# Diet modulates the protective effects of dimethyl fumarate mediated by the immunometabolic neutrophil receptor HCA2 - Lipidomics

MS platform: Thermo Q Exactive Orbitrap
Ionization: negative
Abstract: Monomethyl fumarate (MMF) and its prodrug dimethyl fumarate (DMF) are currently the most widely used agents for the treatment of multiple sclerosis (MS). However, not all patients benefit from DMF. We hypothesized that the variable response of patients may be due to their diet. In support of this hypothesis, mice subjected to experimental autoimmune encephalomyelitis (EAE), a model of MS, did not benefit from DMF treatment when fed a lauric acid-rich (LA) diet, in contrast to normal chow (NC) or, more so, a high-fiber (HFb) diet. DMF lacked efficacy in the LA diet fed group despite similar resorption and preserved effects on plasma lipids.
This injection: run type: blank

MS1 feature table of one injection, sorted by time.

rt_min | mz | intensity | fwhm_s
28.45 | 1182.724 | 3.0e4 | 12
28.52 | 330.964 | 2.9e4 | 211
28.58 | 760.862 | 3.1e4 | 61
28.76 | 1038.816 | 3.2e4 | 85
28.88 | 1486.751 | 2.8e4 | 101
28.90 | 1394.721 | 2.8e4 | 44
28.93 | 1472.735 | 3.0e4 | 255
28.97 | 798.847 | 4.6e4 | 563
29.02 | 634.890 | 2.9e4 | 78
29.07 | 1039.820 | 3.1e4 | 15
29.09 | 1070.796 | 3.1e4 | 32
29.13 | 1334.147 | 2.8e4 | 93
29.16 | 865.840 | 2.8e4 | 18
29.22 | 535.930 | 4.2e4 | 698
29.22 | 1032.813 | 2.9e4 | 14
29.34 | 1002.811 | 3.8e4 | 53
29.36 | 1324.120 | 3.0e4 | 23
29.36 | 1389.207 | 2.9e4 | 36
29.43 | 919.812 | 3.2e4 | 55
29.48 | 1192.758 | 3.2e4 | 43
29.50 | 734.459 | 4.7e4 | 208
29.50 | 872.618 | 4.4e4 | 48
29.50 | 784.573 | 3.0e4 | 88
29.61 | 772.885 | 3.5e4 | 139
29.63 | 1003.833 | 3.1e4 | 82
29.63 | 1071.824 | 2.8e4 | 43
29.70 | 1966.939 | 2.9e4 | 34
29.95 | 810.863 | 3.5e4 | 62
30.00 | 1037.826 | 3.6e4 | 64
30.02 | 780.878 | 3.0e4 | 156
30.04 | 935.845 | 4.1e4 | 114
30.21 | 1408.735 | 2.8e4 | 85
30.23 | 1201.787 | 2.9e4 | 189
30.32 | 1030.820 | 3.4e4 | 30
30.36 | 867.858 | 3.3e4 | 18
30.39 | 1059.801 | 3.0e4 | 15
30.41 | 1192.757 | 3.0e4 | 22
30.48 | 1258.745 | 4.4e4 | 31
30.50 | 1394.717 | 2.9e4 | 40
30.52 | 1071.825 | 3.2e4 | 34
30.52 | 840.873 | 3.0e4 | 126
30.55 | 566.902 | 3.3e4 | 48
30.62 | 1212.994 | 3.0e4 | 219
30.71 | 987.799 | 2.9e4 | 37
30.82 | 760.862 | 3.6e4 | 60
30.84 | 701.482 | 2.9e4 | 146
30.87 | 1306.116 | 2.8e4 | 57
30.94 | 976.848 | 3.0e4 | 75
30.99 | 992.775 | 3.2e4 | 73
30.99 | 1134.797 | 2.9e4 | 35
31.11 | 1150.799 | 3.0e4 | 126
31.18 | 1095.819 | 2.9e4 | 29
31.30 | 799.555 | 3.7e4 | 65
31.30 | 847.815 | 3.2e4 | 125
31.30 | 380.885 | 2.8e4 | 15
31.32 | 842.786 | 4.2e4 | 372
31.34 | 882.646 | 3.0e4 | 262
31.34 | 1362.185 | 2.8e4 | 9
31.41 | 923.824 | 3.0e4 | 39
31.43 | 1037.825 | 2.9e4 | 32
31.52 | 1486.751 | 2.9e4 | 80
31.52 | 919.812 | 2.9e4 | 93
31.55 | 604.919 | 2.9e4 | 48
31.55 | 712.891 | 2.9e4 | 148
31.57 | 976.848 | 2.8e4 | 16
31.66 | 1340.748 | 3.5e4 | 183
31.71 | 1105.813 | 3.6e4 | 31
31.71 | 1472.737 | 3.0e4 | 73
31.88 | 556.817 | 3.0e4 | 131
31.96 | 647.861 | 3.8e4 | 67
31.96 | 976.849 | 3.3e4 | 28
31.96 | 1134.796 | 2.8e4 | 44
32.00 | 1184.962 | 2.9e4 | 50
32.07 | 719.861 | 3.1e4 | 38
32.09 | 760.862 | 3.2e4 | 47
32.11 | 753.854 | 4.5e4 | 9
32.20 | 326.188 | 2.8e4 | 447
32.22 | 1070.796 | 3.1e4 | 139
32.22 | 896.838 | 2.9e4 | 12
32.24 | 695.403 | 3.1e4 | 521
32.29 | 900.649 | 3.5e4 | 95
32.32 | 634.890 | 3.2e4 | 223
32.32 | 702.877 | 2.8e4 | 313
32.43 | 867.857 | 3.4e4 | 192
32.55 | 1134.795 | 4.2e4 | 9
32.57 | 701.482 | 3.0e4 | 77
32.59 | 1472.735 | 2.9e4 | 27
32.66 | 840.873 | 2.8e4 | 14
32.68 | 1182.724 | 3.3e4 | 67
32.77 | 964.825 | 3.4e4 | 279
32.82 | 746.512 | 3.4e4 | 58
32.86 | 719.861 | 3.1e4 | 118
32.86 | 1149.791 | 3.0e4 | 32
32.95 | 1272.762 | 4.1e4 | 27
33.14 | 1066.808 | 3.9e4 | 79
33.31 | 901.852 | 3.3e4 | 34
33.31 | 840.873 | 3.0e4 | 49
33.36 | 1239.022 | 3.4e4 | 41
33.36 | 756.505 | 3.1e4 | 31
33.36 | 1030.819 | 3.0e4 | 22
